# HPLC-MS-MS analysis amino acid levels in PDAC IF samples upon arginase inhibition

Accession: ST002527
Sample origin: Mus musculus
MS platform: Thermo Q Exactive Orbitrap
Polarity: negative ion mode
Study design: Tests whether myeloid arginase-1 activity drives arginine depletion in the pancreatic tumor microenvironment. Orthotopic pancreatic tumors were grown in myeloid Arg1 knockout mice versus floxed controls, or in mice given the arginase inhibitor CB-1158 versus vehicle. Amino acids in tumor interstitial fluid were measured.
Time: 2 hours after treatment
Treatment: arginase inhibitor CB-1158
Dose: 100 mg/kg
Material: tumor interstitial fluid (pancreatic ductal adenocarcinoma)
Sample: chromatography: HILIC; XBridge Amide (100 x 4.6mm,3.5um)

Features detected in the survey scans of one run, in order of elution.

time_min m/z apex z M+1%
7.14 239.0592 4.3e5 - -
7.14 85.0300 3.9e5 - -
7.14 132.9465 3.5e5 - -
7.14 244.0228 3.5e5 - -
7.14 175.0013 3.5e5 - -
7.14 230.9970 3.4e5 - -
7.14 160.8422 3.3e5 - -
7.14 231.0448 3.2e5 - -
7.14 210.0757 3.0e5 - -
7.14 118.0543 2.9e5 - -
7.14 162.8392 2.8e5 - -
7.14 209.9342 2.8e5 - -
7.14 112.8960 2.6e5 - -
7.14 130.0147 2.6e5 - -
7.14 156.0667 2.4e5 - -
7.14 96.9220 2.4e5 - -
7.14 132.9544 2.2e5 - -
7.14 82.9546 2.1e5 - -
7.14 183.0067 1.9e5 - -
7.14 172.0981 1.9e5 - -
7.14 207.0506 1.7e5 - -
7.14 225.0107 1.6e5 - -
7.14 165.0405 1.6e5 - -
7.14 166.8356 1.6e5 - -
7.14 144.0303 1.6e5 - -
7.14 167.8345 1.6e5 - -
7.14 167.9892 1.4e5 - -
7.14 188.0929 1.4e5 - -
7.14 194.9556 1.3e5 - -
7.14 215.0328 1.1e5 - -
7.14 156.0302 1.1e5 - -
7.14 241.0303 1.0e5 - -
7.14 171.0665 9.4e4 - -
7.14 280.2364 9.2e4 - -
7.14 148.0649 6.9e4 - -
7.17 136.8917 8.5e5 - -
7.17 190.0721 7.2e5 - -
7.17 188.9999 5.7e5 - -
7.17 155.0017 5.2e5 - -
7.17 135.8948 3.8e5 - -
7.17 228.0092 3.6e5 - -
7.17 289.0372 2.9e5 - -
7.17 132.8679 2.9e5 - -
7.17 222.9689 2.3e5 - -
7.17 118.9695 2.0e5 - -
7.17 139.0168 1.4e5 - -
7.17 245.0071 9.9e4 - -
7.17 215.1289 8.8e4 - -
7.19 173.0957 6.4e5 - -
7.19 417.3227 4.2e5 1 25
7.22 252.9797 3.9e5 - -
7.22 247.0136 3.7e5 - -
7.22 143.0351 2.2e5 - -
7.22 214.0217 1.9e5 - -
7.22 241.0570 1.6e5 - -
7.22 187.1104 1.4e5 - -
7.24 199.8050 7.9e5 - -
7.24 307.0348 5.1e5 - -
7.24 222.0114 4.9e5 - -
7.24 145.0619 2.7e5 - -
7.24 88.7103 2.7e5 - -
7.24 132.9003 1.9e5 - -
7.26 164.9542 7.0e5 - -
7.26 263.0591 4.7e5 - -
7.26 277.0242 4.6e5 - -
7.26 185.0124 3.1e5 - -
7.26 191.0383 3.1e5 - -
7.26 88.3356 2.5e5 - -
7.26 271.0519 1.4e5 - -
7.29 88.6341 3.8e5 - -
7.29 155.0099 3.2e5 - -
7.29 72.9933 1.6e5 - -
7.31 114.0244 4.2e5 - -
7.31 288.9862 2.3e5 - -
7.31 134.0308 1.4e5 - -
7.33 82.9722 4.8e5 - -
7.33 201.0576 4.4e5 - -
7.33 92.0327 2.8e5 - -
7.36 146.0460 5.2e5 - -
7.36 135.0271 4.2e5 - -
7.36 163.0613 2.8e5 - -
7.36 232.9980 1.9e5 - -
7.36 302.0552 1.7e5 - -
7.38 172.9859 5.5e5 - -
7.38 229.0484 3.7e5 - -
7.38 269.0546 3.6e5 - -
7.38 159.0299 1.6e5 - -
7.38 231.0455 1.6e5 - -
7.38 202.0380 1.3e5 - -
7.38 137.0245 1.2e5 - -
7.38 130.0590 1.0e5 - -
7.38 243.9682 7.6e4 - -
7.40 99.0450 1.4e5 - -
7.40 278.0551 1.4e5 - -
7.40 403.3071 1.4e5 - -
7.43 96.9695 4.7e5 - -
7.43 92.0342 3.3e5 - -
7.43 102.9567 3.2e5 - -
7.43 188.9720 2.3e5 - -
7.43 242.0782 1.2e5 - -
7.43 286.9119 5.4e4 - -
7.45 202.9875 7.2e5 - -
7.45 128.9597 6.0e5 - -
7.45 192.9586 1.5e5 - -
7.45 214.9965 1.4e5 - -
7.45 212.0905 1.2e5 - -
7.45 201.1134 1.1e5 - -
7.45 136.1075 1.1e5 - -
7.45 212.0235 1.1e5 - -
7.45 198.0747 1.1e5 - -
7.45 214.0489 1.0e5 - -
7.45 120.9279 9.1e4 - -
7.45 228.0641 8.3e4 - -
7.45 211.9862 6.5e4 - -
7.45 147.0664 6.5e4 - -
7.47 136.1012 7.6e5 - -
7.47 140.9862 2.5e5 - -
7.47 149.0454 2.1e5 - -
7.47 221.0659 1.7e5 - -
7.47 235.0816 1.5e5 - -
7.47 205.0919 1.5e5 - -
7.47 125.9002 1.2e5 - -
7.47 158.9116 1.2e5 - -
7.47 104.9538 9.4e4 - -
7.47 199.0978 8.6e4 - -
7.47 393.2780 7.2e4 - -
7.47 69.0095 5.0e4 - -
7.47 178.9432 4.4e4 - -
7.50 254.0155 1.8e5 - -
7.50 134.0472 1.6e5 - -
7.50 175.0014 1.2e5 - -
7.50 187.0098 9.4e4 - -
7.50 117.0387 6.9e4 - -
7.50 130.0327 4.8e4 - -
7.50 227.0672 3.8e4 - -
7.50 241.0305 3.6e4 - -
7.52 165.0194 5.3e5 - -
7.52 92.0344 3.3e5 - -
7.52 134.8650 1.3e5 - -
7.52 187.1339 3.9e4 - -
7.54 243.0622 6.9e5 1 12
7.54 130.0913 1.0e5 - -
7.54 154.0509 1.0e5 - -
7.54 282.0842 9.7e4 - -
7.54 232.0050 7.7e4 - -
7.54 161.0092 7.4e4 - -
7.54 216.0312 5.5e4 - -
7.54 148.0642 3.1e4 - -
7.57 116.9725 5.6e5 - -
7.57 201.0536 4.2e5 - -
7.57 283.0784 2.5e5 - -
7.57 310.1145 1.9e5 - -
7.57 222.0449 1.7e5 - -
7.57 165.0769 1.7e5 - -
7.57 222.0983 1.5e5 - -
7.57 285.0940 1.4e5 - -
7.57 227.9906 1.3e5 - -
7.57 217.0830 1.2e5 - -
7.57 236.0047 1.2e5 - -
7.57 238.0189 1.1e5 - -
7.57 220.0827 9.6e4 - -
7.57 119.9469 9.6e4 - -
7.57 282.0452 7.9e4 - -
7.57 177.0341 7.6e4 - -
7.57 221.9763 7.6e4 - -
7.57 312.1303 7.5e4 - -
7.57 214.0130 6.8e4 - -
7.57 153.0307 5.5e4 - -
7.57 229.9873 5.2e4 - -
7.57 253.0308 4.8e4 - -
7.57 125.0245 4.4e4 - -
7.57 202.9963 3.0e4 - -
7.59 87.0454 4.8e5 - -
7.59 190.0358 3.5e5 1 15
7.59 236.0607 3.3e5 - -
7.59 252.0347 3.1e5 - -
7.59 241.0928 2.2e5 - -
7.59 306.1264 1.9e5 - -
7.59 296.0989 1.9e5 - -
7.59 230.0468 1.9e5 - -
7.59 185.0223 1.9e5 - -
7.59 375.1481 1.7e5 - -
7.59 212.0163 1.7e5 - -
7.59 246.0207 1.7e5 - -
7.59 211.0823 1.6e5 - -
7.59 328.0743 1.4e5 - -
7.59 144.9734 1.3e5 - -
7.59 346.0849 1.2e5 - -
7.59 203.0507 1.2e5 - -
7.59 130.0146 1.2e5 - -
7.59 110.0247 1.1e5 - -
7.59 340.1254 1.1e5 - -
7.59 369.1339 1.1e5 - -
7.59 91.0310 9.7e4 - -
7.59 311.0621 9.5e4 - -
7.59 312.0470 8.4e4 - -
7.59 197.0668 8.3e4 - -
7.59 322.0604 8.1e4 - -
7.59 206.0024 7.3e4 - -
7.59 100.0404 7.2e4 - -
7.59 171.1029 6.8e4 - -
7.59 298.1144 6.6e4 - -
7.59 188.0202 6.5e4 - -
7.59 143.9787 5.7e4 - -
7.59 85.9998 4.8e4 - -
7.59 216.9942 4.6e4 - -
7.59 145.0870 4.3e4 - -
7.59 74.9851 4.0e4 - -
7.59 209.0043 4.0e4 - -
7.62 89.0348 6.6e5 - -
7.62 144.0302 1.4e5 - -
7.62 155.0570 1.3e5 - -
7.62 300.1123 1.2e5 - -
7.62 153.0605 1.2e5 - -
7.62 223.9968 1.0e5 - -
7.62 134.9435 9.6e4 - -
7.62 250.0455 8.2e4 - -
7.62 293.0513 7.1e4 - -
7.62 213.0437 6.8e4 - -
7.62 136.8630 6.7e4 - -
7.62 105.0506 6.4e4 - -
7.62 184.0203 6.2e4 - -
7.62 206.9965 5.0e4 - -
7.62 244.0315 4.3e4 - -
7.62 148.9413 3.2e4 - -
7.64 173.0263 5.8e5 - -
7.64 267.0357 2.3e5 - -
7.64 172.0303 2.0e5 - -
7.64 227.0772 1.9e5 - -
7.64 159.0106 1.8e5 - -
7.64 162.0773 1.7e5 - -
7.64 112.9880 1.6e5 - -
7.64 126.0197 8.6e4 - -
7.64 132.9674 7.6e4 - -
7.64 183.0065 7.5e4 - -
7.64 124.9881 7.1e4 - -
7.64 249.0787 6.4e4 - -
7.64 206.1036 6.1e4 - -
7.64 86.0254 5.1e4 - -
7.64 244.0229 4.8e4 - -
7.64 119.0252 4.6e4 - -
7.64 142.0411 4.2e4 - -
7.66 176.0929 7.5e5 1 7
7.66 280.1037 2.1e5 - -
7.66 72.9933 1.7e5 - -
7.66 152.0484 1.4e5 - -
7.66 211.0013 1.4e5 - -
7.66 299.0061 8.4e4 - -
7.66 238.9940 8.4e4 - -
7.66 367.1363 8.0e4 - -
7.66 314.9802 6.9e4 - -
7.66 127.8974 5.4e4 - -
7.66 121.0392 5.0e4 - -
7.69 122.0854 6.1e5 - -
7.71 128.0300 2.7e5 - -
7.71 164.0122 1.9e5 - -
7.71 338.0730 1.5e5 - -
7.71 158.9118 1.2e5 - -
7.71 187.9911 5.2e4 - -
7.71 100.0038 5.0e4 - -
7.71 166.0512 4.4e4 - -
7.73 320.0626 8.1e5 1 12
7.73 263.0409 3.3e5 - -
7.73 349.1256 3.1e5 1 17
7.73 158.1187 1.1e5 - -
7.73 351.1415 1.1e5 - -
7.73 185.9941 1.0e5 - -
7.73 201.9679 9.0e4 - -
7.73 279.0599 8.2e4 - -
7.73 169.8774 7.4e4 - -
7.73 158.9951 5.9e4 - -
7.76 208.1192 2.6e5 - -
7.76 266.0701 2.5e5 - -
7.76 210.0384 2.2e5 - -
7.76 257.0779 1.9e5 - -
7.76 319.0785 1.7e5 - -
7.76 223.0200 1.4e5 - -
7.76 127.0514 1.3e5 - -
7.76 280.0677 1.3e5 - -
7.76 143.0212 9.8e4 - -
7.76 224.0232 9.3e4 - -
7.76 262.1297 9.1e4 - -
7.76 213.0130 7.4e4 - -
7.76 133.0458 6.3e4 - -
7.76 253.9991 6.2e4 - -
7.76 329.1705 5.2e4 - -
7.76 282.0548 4.4e4 - -
7.76 194.9556 4.2e4 - -
7.76 88.0124 3.7e4 - -
7.76 141.0624 3.5e4 - -
7.78 308.0988 6.1e5 1 11
7.78 365.1206 3.1e5 - -
7.78 227.0593 2.9e5 - -
7.78 288.0708 2.9e5 - -
7.78 201.0256 2.8e5 - -
7.78 187.0725 2.4e5 - -
7.78 272.0969 2.1e5 - -
7.78 129.0324 1.6e5 - -
7.78 278.0437 1.5e5 - -
7.78 171.0665 1.4e5 - -
7.78 262.0697 1.4e5 - -
7.78 286.0819 1.3e5 - -
7.78 198.0903 1.2e5 - -
7.78 302.0005 1.2e5 - -
7.78 264.0265 1.1e5 - -
7.78 138.9876 8.7e4 - -
7.78 167.8776 8.2e4 - -
7.78 338.1092 8.0e4 - -
7.78 203.0675 7.9e4 - -
7.78 157.0254 5.9e4 - -
7.78 295.0860 4.0e4 - -
7.78 102.0275 4.0e4 - -
7.81 89.0019 8.1e5 - -
7.81 272.0541 8.0e5 - -
7.81 189.0906 7.7e5 - -
7.81 198.0748 3.0e5 - -
7.81 274.0510 2.4e5 - -
7.81 214.0488 2.3e5 - -
7.81 204.0886 1.6e5 - -
7.81 236.0776 1.6e5 - -
7.81 127.9962 1.4e5 - -
7.81 220.0626 1.4e5 - -
7.81 212.0596 1.2e5 - -
7.81 172.9580 1.2e5 - -
7.81 192.0335 1.1e5 - -
7.81 122.0493 9.0e4 - -
7.81 192.0982 8.7e4 - -
7.81 276.0546 6.6e4 - -
7.81 235.9738 5.8e4 - -
7.81 254.1066 5.6e4 - -
7.81 148.9911 5.3e4 - -
7.81 159.1026 4.4e4 - -
7.81 196.9946 3.7e4 - -
7.81 326.0761 3.6e4 - -
7.81 140.9718 3.3e4 - -
7.83 89.0348 4.6e5 - -
7.83 361.0927 3.4e5 - -
7.83 79.9571 3.2e5 - -
7.83 197.9399 1.7e5 - -
7.83 352.1220 1.6e5 - -
7.83 163.0401 6.7e4 - -
7.83 183.9630 6.0e4 - -
7.83 172.0702 5.1e4 - -
7.85 187.0976 5.5e5 - -
7.85 89.0150 3.8e5 - -
7.85 124.0175 2.3e5 - -
7.85 124.0403 2.0e5 - -
7.85 68.0142 1.5e5 - -
7.85 117.0689 1.5e5 - -
7.85 229.0483 1.2e5 - -
7.85 120.0788 7.5e4 - -
7.85 336.0725 6.6e4 - -
7.87 271.0039 7.9e5 - -
7.87 89.0026 6.3e5 - -
7.87 123.9710 5.7e5 - -
7.87 124.0222 4.6e5 - -
7.87 281.9967 2.5e5 - -
7.87 297.9727 1.9e5 - -
7.87 123.9952 1.6e5 - -
7.87 196.0728 1.2e5 - -
7.87 166.0293 7.5e4 - -
7.87 254.0338 6.5e4 - -
7.87 411.9935 5.7e4 - -
7.90 206.0105 8.2e5 - -
7.90 124.0582 7.8e5 - -
7.90 124.0229 3.7e5 - -
7.90 124.0000 3.6e5 - -
7.90 253.0930 2.5e5 - -
7.90 173.0568 1.9e5 - -
7.90 134.0282 1.8e5 - -
7.90 121.0885 8.7e4 - -
7.90 346.9903 7.8e4 - -
7.90 81.9532 7.1e4 - -
7.90 236.0211 6.8e4 - -
7.90 199.9694 5.6e4 - -
7.90 158.0459 5.5e4 - -
7.92 125.0044 8.6e5 - -
7.92 89.0470 6.1e5 - -
7.92 116.0746 4.5e5 - -
7.92 89.0354 3.4e5 - -
7.92 106.9808 1.5e5 - -
7.92 193.0717 1.3e5 - -
7.92 374.0371 1.2e5 - -
7.92 182.0321 1.1e5 - -
7.92 250.0198 1.1e5 - -
7.92 207.9688 8.4e4 - -
7.92 272.9997 8.3e4 - -
7.92 185.0820 6.3e4 - -
7.92 136.8915 5.7e4 - -
7.92 63.9617 5.6e4 - -
7.92 77.0286 3.5e4 - -
7.95 131.0461 4.1e5 - -
7.95 334.0816 2.8e5 - -
7.95 92.0344 2.6e5 - -
7.95 499.0515 1.3e5 - -
7.95 123.3677 1.2e5 - -
7.95 124.6522 1.1e5 - -
7.95 191.9949 9.3e4 - -
7.95 132.0303 7.3e4 - -
7.95 143.0544 6.9e4 - -
